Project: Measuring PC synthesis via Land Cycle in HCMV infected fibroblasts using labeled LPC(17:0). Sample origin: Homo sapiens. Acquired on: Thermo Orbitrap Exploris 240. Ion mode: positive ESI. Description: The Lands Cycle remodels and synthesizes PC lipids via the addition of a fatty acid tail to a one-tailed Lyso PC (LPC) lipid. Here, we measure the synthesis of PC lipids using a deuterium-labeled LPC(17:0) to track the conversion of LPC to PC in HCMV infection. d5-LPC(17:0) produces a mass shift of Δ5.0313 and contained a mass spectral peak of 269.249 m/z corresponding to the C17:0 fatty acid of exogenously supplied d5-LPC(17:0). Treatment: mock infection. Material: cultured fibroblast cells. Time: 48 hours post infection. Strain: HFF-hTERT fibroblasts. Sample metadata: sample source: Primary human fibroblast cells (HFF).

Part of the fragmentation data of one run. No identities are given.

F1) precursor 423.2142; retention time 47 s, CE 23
Mz <- c(52.990, 55.108, 59.130, 60.616, 91.166, 91.634, 109.186, 111.039, 423.214)
intensity <- c(8, 9, 7, 7, 8, 8, 8, 9, 100)

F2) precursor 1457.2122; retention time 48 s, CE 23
Mz <- c(431.168, 590.988, 618.358, 754.384, 1236.575)
intensity <- c(100, 92, 80, 84, 94)

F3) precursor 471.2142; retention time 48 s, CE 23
Mz <- c(61.998, 90.037, 138.113, 153.840, 188.224, 314.336, 402.022, 471.213)
intensity <- c(15, 17, 17, 17, 18, 16, 20, 100)

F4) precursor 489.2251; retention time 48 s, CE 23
Mz <- c(78.035, 118.928, 273.122, 294.236, 344.042, 360.237, 384.081, 413.089, 441.294, 489.225)
intensity <- c(7, 9, 7, 7, 8, 7, 7, 7, 8, 100)

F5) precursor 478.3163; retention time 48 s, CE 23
Mz <- c(55.012, 112.859, 283.735, 426.665)
intensity <- c(73, 70, 100, 73)

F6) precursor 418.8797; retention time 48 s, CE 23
Mz <- c(71.043, 216.880, 231.786, 231.995, 326.365, 346.104)
intensity <- c(94, 87, 100, 88, 84, 93)

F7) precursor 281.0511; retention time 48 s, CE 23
Mz <- c(84.924, 87.034, 88.978, 122.133, 133.083, 170.151, 247.819, 281.051)
intensity <- c(58, 52, 61, 57, 50, 67, 58, 100)

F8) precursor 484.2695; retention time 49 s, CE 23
Mz <- c(76.028, 101.011, 144.091, 146.963, 223.898, 393.219, 473.025, 484.276)
intensity <- c(39, 46, 39, 47, 53, 42, 44, 100)

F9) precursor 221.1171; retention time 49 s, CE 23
Mz <- c(90.977, 221.117)
intensity <- c(22, 100)

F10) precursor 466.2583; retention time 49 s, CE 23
Mz <- c(50.915, 116.841, 187.226, 193.927, 459.915)
intensity <- c(85, 97, 98, 100, 93)

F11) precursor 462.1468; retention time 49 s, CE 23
Mz <- c(69.018, 77.102, 167.812, 247.295)
intensity <- c(86, 83, 84, 100)

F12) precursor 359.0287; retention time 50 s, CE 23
Mz <- c(50.091, 51.436, 56.142, 58.325, 69.312, 79.332, 81.523, 106.471, 222.395, 239.313)
intensity <- c(68, 85, 69, 79, 71, 92, 100, 73, 70, 86)

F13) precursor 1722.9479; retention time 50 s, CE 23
Mz <- c(307.039, 331.014, 338.871, 370.239, 421.837, 460.716, 538.496, 670.223, 771.333, 939.721)
intensity <- c(87, 97, 82, 90, 100, 95, 83, 90, 87, 82)

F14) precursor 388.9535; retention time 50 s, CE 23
Mz <- c(52.160, 52.431, 61.527, 62.503, 64.235, 71.862, 88.498, 88.667, 106.610, 143.187)
intensity <- c(82, 92, 91, 83, 100, 83, 93, 80, 94, 95)

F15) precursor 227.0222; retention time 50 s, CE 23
Mz <- c(69.031, 81.080, 117.114, 188.164)
intensity <- c(85, 100, 79, 87)

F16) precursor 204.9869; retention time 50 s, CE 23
Mz <- c(88.978, 99.065, 120.943, 173.006, 174.813, 176.153, 204.987)
intensity <- c(18, 10, 9, 10, 11, 11, 100)

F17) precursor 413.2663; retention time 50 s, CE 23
Mz <- c(67.070, 125.863, 200.188, 301.283, 413.266)
intensity <- c(19, 23, 20, 20, 100)

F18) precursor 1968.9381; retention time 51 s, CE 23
Mz <- c(165.610, 191.088, 223.484, 240.306, 499.556, 527.864, 710.687, 742.147, 1028.772, 1118.212)
intensity <- c(95, 89, 95, 100, 89, 93, 90, 91, 92, 100)

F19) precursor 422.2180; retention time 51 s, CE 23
Mz <- c(60.035, 88.978, 107.018, 157.913, 189.813, 205.932, 297.767, 306.793, 380.932)
intensity <- c(83, 98, 90, 83, 85, 100, 89, 88, 85)

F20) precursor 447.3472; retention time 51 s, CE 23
Mz <- c(74.005, 122.834, 122.884, 173.008, 176.109, 213.791, 263.260, 265.814, 271.244)
intensity <- c(92, 80, 100, 87, 84, 96, 81, 80, 80)

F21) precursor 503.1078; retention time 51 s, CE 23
Mz <- c(57.051, 149.045, 228.934, 275.199, 281.052, 299.062, 306.132, 323.836, 359.026, 415.037)
intensity <- c(35, 52, 37, 29, 34, 96, 33, 37, 33, 100)

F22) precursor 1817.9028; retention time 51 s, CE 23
Mz <- c(159.512, 163.941, 226.038, 236.392, 741.148)
intensity <- c(89, 80, 90, 79, 100)

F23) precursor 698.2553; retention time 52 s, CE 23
Mz <- c(80.948, 90.883, 160.986, 202.089, 221.084, 239.094, 295.103, 369.120, 403.179, 573.135)
intensity <- c(44, 42, 41, 77, 44, 52, 100, 69, 39, 45)

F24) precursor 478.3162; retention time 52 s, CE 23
Mz <- c(51.913, 63.055, 131.140, 202.191, 350.861, 420.096, 472.530)
intensity <- c(90, 88, 100, 96, 88, 82, 78)

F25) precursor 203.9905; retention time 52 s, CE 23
Mz <- c(105.109, 106.131, 203.991)
intensity <- c(14, 14, 100)

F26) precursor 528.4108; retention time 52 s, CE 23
Mz <- c(100.992, 136.847, 274.038, 373.069, 404.312, 433.287, 438.137, 456.781, 502.547)
intensity <- c(79, 95, 81, 88, 87, 100, 89, 88, 90)

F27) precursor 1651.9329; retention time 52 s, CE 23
Mz <- c(178.389, 182.260, 189.983, 240.813, 398.984, 505.023, 976.255, 1008.471)
intensity <- c(96, 93, 89, 87, 86, 84, 92, 100)

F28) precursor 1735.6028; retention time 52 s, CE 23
Mz <- c(217.735, 405.870, 426.011, 455.668, 740.267, 1006.766, 1018.671, 1374.909, 1418.869, 1605.312)
intensity <- c(78, 71, 70, 70, 70, 83, 100, 70, 81, 82)

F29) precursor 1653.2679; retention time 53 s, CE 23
Mz <- c(184.933, 324.211, 359.328, 555.347, 622.748, 836.248, 1459.485, 1486.003, 1622.703)
intensity <- c(80, 79, 73, 81, 82, 80, 94, 89, 100)

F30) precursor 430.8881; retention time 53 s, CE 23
Mz <- c(81.920, 117.096, 124.908, 165.191, 360.030, 408.013)
intensity <- c(94, 91, 95, 97, 100, 96)

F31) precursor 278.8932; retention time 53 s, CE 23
Mz <- c(97.054, 158.978, 168.121, 211.979, 264.307)
intensity <- c(90, 82, 98, 84, 100)

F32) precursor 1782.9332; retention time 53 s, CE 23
Mz <- c(155.984, 168.106, 207.467, 229.967, 290.201, 303.738, 357.011, 374.932, 480.928, 1454.343)
intensity <- c(77, 75, 79, 73, 100, 76, 87, 93, 83, 87)

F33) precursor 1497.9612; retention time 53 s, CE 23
Mz <- c(241.091, 328.036, 420.490, 486.824, 506.046, 733.359)
intensity <- c(87, 88, 83, 99, 94, 100)

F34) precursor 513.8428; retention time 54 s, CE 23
Mz <- c(81.794, 89.219, 115.373, 139.593, 295.372)
intensity <- c(95, 100, 81, 87, 92)

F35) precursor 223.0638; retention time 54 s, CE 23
Mz <- c(81.888, 88.960, 142.134, 151.065, 163.201, 165.823, 223.064)
intensity <- c(10, 11, 12, 10, 12, 11, 100)

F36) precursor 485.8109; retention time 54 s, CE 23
Mz <- c(56.859, 58.596, 60.863, 66.225, 67.588, 96.608, 115.789, 203.070, 358.553, 454.839)
intensity <- c(98, 94, 93, 89, 89, 93, 89, 100, 93, 90)

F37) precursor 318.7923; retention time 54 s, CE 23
Mz <- c(51.221, 55.866, 93.589, 127.312, 176.839, 179.490, 183.337, 205.399, 212.187, 292.570)
intensity <- c(84, 80, 85, 100, 93, 82, 94, 75, 77, 84)

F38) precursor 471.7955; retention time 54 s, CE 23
Mz <- c(51.015, 56.916, 87.916, 163.096, 357.924)
intensity <- c(85, 80, 76, 85, 100)

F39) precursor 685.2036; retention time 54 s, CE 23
Mz <- c(239.095, 355.071, 356.071, 357.067, 358.069, 361.027, 429.089, 430.089, 431.086, 432.087)
intensity <- c(18, 23, 26, 32, 25, 32, 25, 58, 38, 100)

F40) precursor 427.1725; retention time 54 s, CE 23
Mz <- c(57.063, 108.991, 185.068, 227.075, 309.182, 427.173)
intensity <- c(23, 23, 23, 24, 21, 100)

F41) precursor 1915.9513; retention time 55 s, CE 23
Mz <- c(252.673, 270.688, 290.243, 291.892, 373.852, 575.999, 880.028, 1066.366)
intensity <- c(88, 88, 100, 95, 99, 100, 100, 96)

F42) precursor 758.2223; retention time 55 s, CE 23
Mz <- c(221.085, 239.095, 281.051, 299.061, 341.019, 355.070, 359.028, 415.038, 429.089, 503.107)
intensity <- c(12, 16, 29, 100, 13, 42, 36, 43, 60, 58)

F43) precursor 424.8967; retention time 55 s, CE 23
Mz <- c(52.974, 125.837, 145.014, 273.056)
intensity <- c(91, 87, 88, 100)

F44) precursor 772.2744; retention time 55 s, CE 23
Mz <- c(153.135, 205.822, 218.097, 236.248, 252.937, 348.036)
intensity <- c(92, 85, 100, 82, 83, 94)

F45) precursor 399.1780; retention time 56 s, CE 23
Mz <- c(51.939, 54.046, 66.973, 90.971, 271.897, 399.178)
intensity <- c(2, 3, 2, 3, 3, 100)

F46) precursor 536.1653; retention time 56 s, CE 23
Mz <- c(88.979, 116.075, 188.027, 281.050, 299.062, 311.347, 338.362, 415.037, 497.293, 503.104)
intensity <- c(26, 24, 25, 26, 100, 22, 21, 45, 26, 32)

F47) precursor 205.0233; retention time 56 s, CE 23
Mz <- c(72.054, 146.152, 149.968, 205.023)
intensity <- c(11, 9, 9, 100)

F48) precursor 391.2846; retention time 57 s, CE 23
Mz <- c(53.071, 177.088, 202.066, 211.190, 211.799, 337.378)
intensity <- c(52, 48, 100, 53, 54, 51)

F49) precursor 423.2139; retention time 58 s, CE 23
Mz <- c(57.143, 121.099, 121.677, 198.899, 423.214)
intensity <- c(8, 8, 7, 8, 100)

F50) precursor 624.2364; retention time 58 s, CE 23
Mz <- c(110.102, 202.066, 357.002, 427.183)
intensity <- c(66, 100, 65, 80)

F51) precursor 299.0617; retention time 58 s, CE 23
Mz <- c(76.028, 93.958, 104.025, 108.070, 250.110, 299.061)
intensity <- c(70, 76, 70, 70, 76, 100)

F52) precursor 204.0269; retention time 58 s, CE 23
Mz <- c(48.938, 168.004, 204.027)
intensity <- c(12, 16, 100)

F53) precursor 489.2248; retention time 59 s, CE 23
Mz <- c(53.030, 96.880, 141.926, 194.065, 207.980, 251.162, 418.993, 425.367, 461.655, 489.225)
intensity <- c(7, 7, 7, 8, 7, 7, 9, 6, 7, 100)

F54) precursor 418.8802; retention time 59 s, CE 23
Mz <- c(77.006, 79.923, 92.033, 100.021, 117.957, 350.360)
intensity <- c(100, 94, 86, 95, 85, 88)

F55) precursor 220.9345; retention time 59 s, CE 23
Mz <- c(64.051, 67.957, 90.977, 165.055)
intensity <- c(24, 26, 100, 27)

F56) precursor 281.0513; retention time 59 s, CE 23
Mz <- c(93.928, 273.146, 281.051)
intensity <- c(35, 32, 100)

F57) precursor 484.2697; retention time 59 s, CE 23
Mz <- c(262.780, 270.227, 429.718, 484.276)
intensity <- c(37, 44, 43, 100)

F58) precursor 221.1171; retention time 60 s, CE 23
Mz <- c(90.977, 108.144, 150.138, 165.055, 202.066, 221.117)
intensity <- c(24, 6, 6, 6, 9, 100)

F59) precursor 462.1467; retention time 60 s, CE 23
Mz <- c(89.025, 103.940, 176.788, 263.263, 311.326)
intensity <- c(94, 99, 100, 95, 98)

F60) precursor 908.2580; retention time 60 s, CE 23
Mz <- c(175.958, 202.089, 330.994, 349.280, 590.440)
intensity <- c(70, 100, 60, 59, 58)

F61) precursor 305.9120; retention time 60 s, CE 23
Mz <- c(153.954, 185.959, 194.039, 264.008)
intensity <- c(100, 86, 89, 85)

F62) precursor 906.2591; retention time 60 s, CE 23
Mz <- c(107.967, 212.266, 221.084, 355.069, 385.001, 429.091, 480.745, 592.623, 598.840, 605.788)
intensity <- c(47, 46, 73, 96, 59, 100, 53, 49, 51, 50)

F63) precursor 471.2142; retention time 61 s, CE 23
Mz <- c(79.034, 117.151, 125.062, 129.118, 131.947, 251.764, 329.861, 471.216)
intensity <- c(17, 19, 17, 21, 17, 21, 18, 100)

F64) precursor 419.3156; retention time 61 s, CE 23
Mz <- c(59.838, 71.364, 73.255, 115.483, 124.960, 130.221, 141.476, 145.078, 145.581, 251.544)
intensity <- c(84, 80, 79, 100, 75, 73, 72, 70, 76, 79)

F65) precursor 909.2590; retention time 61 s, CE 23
Mz <- c(113.962, 186.200, 236.989, 382.652, 493.268, 702.916, 745.404, 766.147, 843.505)
intensity <- c(75, 73, 71, 100, 82, 75, 86, 98, 98)

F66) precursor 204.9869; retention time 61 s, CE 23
Mz <- c(88.978, 111.081, 204.987)
intensity <- c(17, 10, 100)

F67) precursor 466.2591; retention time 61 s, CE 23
Mz <- c(51.041, 55.023, 100.060, 193.245, 235.158, 371.831)
intensity <- c(100, 100, 97, 100, 95, 95)

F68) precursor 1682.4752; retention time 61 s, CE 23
Mz <- c(152.033, 174.139, 368.750, 379.598, 596.410, 622.288, 825.652, 1233.271, 1332.651)
intensity <- c(74, 83, 89, 95, 90, 99, 82, 87, 100)

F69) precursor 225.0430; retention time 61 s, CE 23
Mz <- c(85.990, 144.899, 187.841, 225.043)
intensity <- c(31, 27, 25, 100)

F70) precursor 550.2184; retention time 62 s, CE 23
Mz <- c(109.031, 115.928, 135.997, 166.091)
intensity <- c(90, 86, 100, 85)

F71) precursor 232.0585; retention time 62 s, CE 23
Mz <- c(77.937, 84.960, 101.893, 175.069, 203.855, 212.881, 219.941, 232.058)
intensity <- c(21, 24, 19, 24, 20, 25, 23, 100)

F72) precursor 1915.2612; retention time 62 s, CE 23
Mz <- c(160.170, 167.009, 178.207, 228.538, 315.887, 1047.631)
intensity <- c(96, 91, 86, 89, 98, 100)

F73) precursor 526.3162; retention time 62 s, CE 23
Mz <- c(68.497, 82.827, 86.523, 124.475, 133.779, 151.229, 197.454, 215.650, 416.597, 474.170)
intensity <- c(95, 93, 88, 96, 88, 89, 94, 88, 100, 95)

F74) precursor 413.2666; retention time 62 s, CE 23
Mz <- c(66.927, 81.080, 265.066, 314.062, 338.275, 347.072, 396.095, 413.266)
intensity <- c(21, 24, 22, 23, 22, 24, 23, 100)

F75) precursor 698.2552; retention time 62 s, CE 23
Mz <- c(88.978, 120.911, 221.084, 239.094, 244.956, 267.170, 295.102, 567.940)
intensity <- c(66, 53, 68, 74, 53, 52, 100, 62)

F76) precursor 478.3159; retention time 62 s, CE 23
Mz <- c(62.011, 215.017, 279.250, 318.346)
intensity <- c(95, 100, 86, 98)

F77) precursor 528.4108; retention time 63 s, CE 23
Mz <- c(76.789, 79.488, 88.978, 113.342, 117.638, 120.829, 141.992, 484.848)
intensity <- c(71, 69, 100, 68, 69, 77, 76, 76)

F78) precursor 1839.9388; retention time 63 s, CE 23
Mz <- c(166.748, 320.132, 336.554, 560.633, 603.198, 690.565, 875.688, 1164.629)
intensity <- c(98, 86, 98, 80, 93, 100, 98, 98)

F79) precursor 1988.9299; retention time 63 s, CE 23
Mz <- c(467.036, 742.472, 810.926, 937.787, 1048.511)
intensity <- c(98, 98, 94, 100, 99)

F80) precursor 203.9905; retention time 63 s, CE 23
Mz <- c(54.983, 88.978, 106.118, 144.180, 203.991)
intensity <- c(17, 16, 17, 19, 100)

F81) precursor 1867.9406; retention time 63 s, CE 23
Mz <- c(158.537, 173.428, 479.084, 798.184, 1066.311, 1562.968)
intensity <- c(93, 68, 87, 83, 100, 83)

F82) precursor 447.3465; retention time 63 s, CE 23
Mz <- c(71.946, 88.978, 114.935, 153.197, 220.998, 338.839, 439.333)
intensity <- c(93, 88, 77, 77, 92, 100, 82)

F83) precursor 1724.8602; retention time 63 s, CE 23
Mz <- c(235.363, 252.634, 395.320, 446.863, 616.718, 709.255, 796.653, 898.660, 975.908)
intensity <- c(80, 83, 100, 78, 93, 83, 99, 99, 84)

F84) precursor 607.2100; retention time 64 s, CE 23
Mz <- c(88.978, 290.785, 321.989, 478.295)
intensity <- c(100, 84, 97, 95)

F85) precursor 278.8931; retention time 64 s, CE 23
Mz <- c(99.118, 102.962, 114.917, 116.975, 120.053)
intensity <- c(100, 85, 74, 80, 78)

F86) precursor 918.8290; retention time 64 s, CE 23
Mz <- c(262.780, 286.018, 468.354, 865.898)
intensity <- c(92, 79, 86, 100)

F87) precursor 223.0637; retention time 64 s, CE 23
Mz <- c(50.951, 51.973, 66.977, 126.043, 170.883, 206.159, 216.052, 223.064)
intensity <- c(13, 12, 12, 12, 13, 12, 12, 100)

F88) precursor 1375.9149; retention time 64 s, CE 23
Mz <- c(174.932, 202.089, 472.428, 600.612, 606.107, 1030.205)
intensity <- c(58, 100, 59, 66, 57, 53)

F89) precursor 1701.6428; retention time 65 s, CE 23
Mz <- c(169.653, 311.588, 354.447, 430.765, 849.728, 1337.493, 1373.130, 1377.146)
intensity <- c(58, 61, 59, 64, 65, 67, 100, 60)

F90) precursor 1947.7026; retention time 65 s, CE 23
Mz <- c(166.598, 184.978, 186.248, 187.650, 190.692, 521.861, 573.490, 582.674, 634.395, 1874.441)
intensity <- c(85, 81, 79, 83, 90, 79, 83, 89, 81, 100)

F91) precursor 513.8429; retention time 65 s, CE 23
Mz <- c(119.131, 158.020, 246.217, 264.056, 279.800)
intensity <- c(83, 83, 100, 85, 88)

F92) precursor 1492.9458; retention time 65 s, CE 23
Mz <- c(230.769, 304.116, 538.669, 633.384, 690.302, 1092.038)
intensity <- c(74, 77, 100, 92, 93, 92)

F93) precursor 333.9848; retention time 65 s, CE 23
Mz <- c(159.113, 169.220, 204.027, 252.260, 292.140)
intensity <- c(82, 84, 100, 72, 77)

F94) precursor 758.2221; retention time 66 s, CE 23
Mz <- c(167.056, 221.085, 239.095, 281.051, 299.062, 355.070, 359.029, 415.036, 429.088, 503.107)
intensity <- c(10, 13, 18, 29, 100, 34, 34, 36, 51, 61)

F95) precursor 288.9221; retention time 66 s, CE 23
Mz <- c(53.455, 59.761, 79.201, 83.410, 90.977, 104.543, 108.817, 214.405, 220.935, 228.938)
intensity <- c(26, 24, 25, 26, 100, 26, 26, 29, 86, 34)

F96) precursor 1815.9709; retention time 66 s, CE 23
Mz <- c(168.435, 172.845, 182.508, 278.515, 289.811, 370.946, 506.972, 555.134, 997.250, 1723.303)
intensity <- c(91, 98, 98, 98, 92, 100, 92, 92, 97, 96)

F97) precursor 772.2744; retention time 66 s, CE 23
Mz <- c(80.948, 149.141, 182.812, 202.089, 239.096, 289.234, 332.060, 369.124, 554.044)
intensity <- c(70, 57, 60, 100, 96, 59, 65, 76, 56)

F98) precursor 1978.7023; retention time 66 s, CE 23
Mz <- c(203.626, 257.594, 280.803, 342.320, 450.756, 730.237, 1119.238, 1422.156)
intensity <- c(94, 94, 95, 96, 97, 100, 99, 98)

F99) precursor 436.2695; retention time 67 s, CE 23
Mz <- c(82.878, 309.344, 318.714, 350.700, 374.688, 422.812, 432.988)
intensity <- c(82, 99, 90, 100, 95, 92, 90)

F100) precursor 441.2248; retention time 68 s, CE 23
Mz <- c(88.924, 100.899, 139.881, 157.131, 182.809, 375.036, 441.225)
intensity <- c(4, 4, 4, 4, 3, 4, 100)

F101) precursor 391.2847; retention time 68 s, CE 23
Mz <- c(57.280, 104.459, 106.737, 133.652, 135.503, 137.151, 170.672, 209.354, 219.040, 341.221)
intensity <- c(100, 82, 89, 87, 90, 88, 97, 96, 89, 92)

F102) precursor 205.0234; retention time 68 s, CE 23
Mz <- c(69.017, 88.978, 132.147, 202.066, 205.023)
intensity <- c(11, 20, 12, 21, 100)

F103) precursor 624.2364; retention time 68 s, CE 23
Mz <- c(66.124, 87.270, 121.739, 141.691, 176.258, 229.990, 382.064, 545.523)
intensity <- c(93, 92, 88, 98, 85, 90, 83, 100)

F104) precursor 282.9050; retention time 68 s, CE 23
Mz <- c(51.601, 57.213, 58.777, 80.313, 115.545, 155.508, 172.282, 193.488, 203.031)
intensity <- c(99, 87, 94, 93, 100, 97, 85, 90, 82)

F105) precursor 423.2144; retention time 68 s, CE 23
Mz <- c(70.969, 86.862, 191.938, 274.779, 423.214)
intensity <- c(7, 6, 6, 7, 100)

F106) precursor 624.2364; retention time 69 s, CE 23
Mz <- c(71.089, 95.533, 108.170, 111.723, 114.666, 124.361, 192.432, 322.557, 346.646, 576.994)
intensity <- c(90, 100, 81, 94, 76, 86, 90, 83, 83, 89)

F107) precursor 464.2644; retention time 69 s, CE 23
Mz <- c(58.004, 69.881, 81.878, 94.123, 97.952, 141.132, 220.982, 323.243)
intensity <- c(76, 70, 78, 74, 95, 80, 76, 100)

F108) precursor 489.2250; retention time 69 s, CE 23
Mz <- c(93.948, 237.252, 486.996, 489.225)
intensity <- c(7, 8, 8, 100)

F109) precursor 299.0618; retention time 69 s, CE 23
Mz <- c(70.998, 107.913, 110.941, 122.159, 154.126, 247.086, 290.931, 299.061)
intensity <- c(69, 54, 59, 57, 52, 58, 52, 100)

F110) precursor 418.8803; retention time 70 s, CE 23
Mz <- c(153.952, 158.100, 193.217, 193.925, 242.998)
intensity <- c(91, 81, 80, 100, 82)

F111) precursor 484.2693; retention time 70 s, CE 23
Mz <- c(52.941, 69.929, 80.024, 123.850, 201.160)
intensity <- c(88, 94, 92, 100, 95)

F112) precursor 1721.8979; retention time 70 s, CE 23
Mz <- c(176.862, 256.551, 566.069, 780.689, 1136.760)
intensity <- c(82, 76, 90, 91, 100)

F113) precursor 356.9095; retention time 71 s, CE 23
Mz <- c(140.136, 184.845, 216.192, 287.007, 352.751)
intensity <- c(74, 79, 89, 100, 73)

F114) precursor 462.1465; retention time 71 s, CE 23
Mz <- c(53.051, 90.955, 126.970, 297.809)
intensity <- c(71, 78, 74, 100)

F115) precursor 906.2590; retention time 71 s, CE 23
Mz <- c(129.826, 202.089, 355.071, 369.894, 419.653, 425.730, 429.088, 430.892, 610.664, 627.524)
intensity <- c(51, 100, 77, 48, 51, 49, 81, 47, 64, 46)

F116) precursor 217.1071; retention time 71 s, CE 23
Mz <- c(155.070, 217.106)
intensity <- c(36, 100)

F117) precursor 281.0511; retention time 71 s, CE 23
Mz <- c(112.071, 192.052, 239.899, 281.052)
intensity <- c(35, 35, 39, 100)

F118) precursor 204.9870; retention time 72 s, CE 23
Mz <- c(88.978, 204.987)
intensity <- c(24, 100)
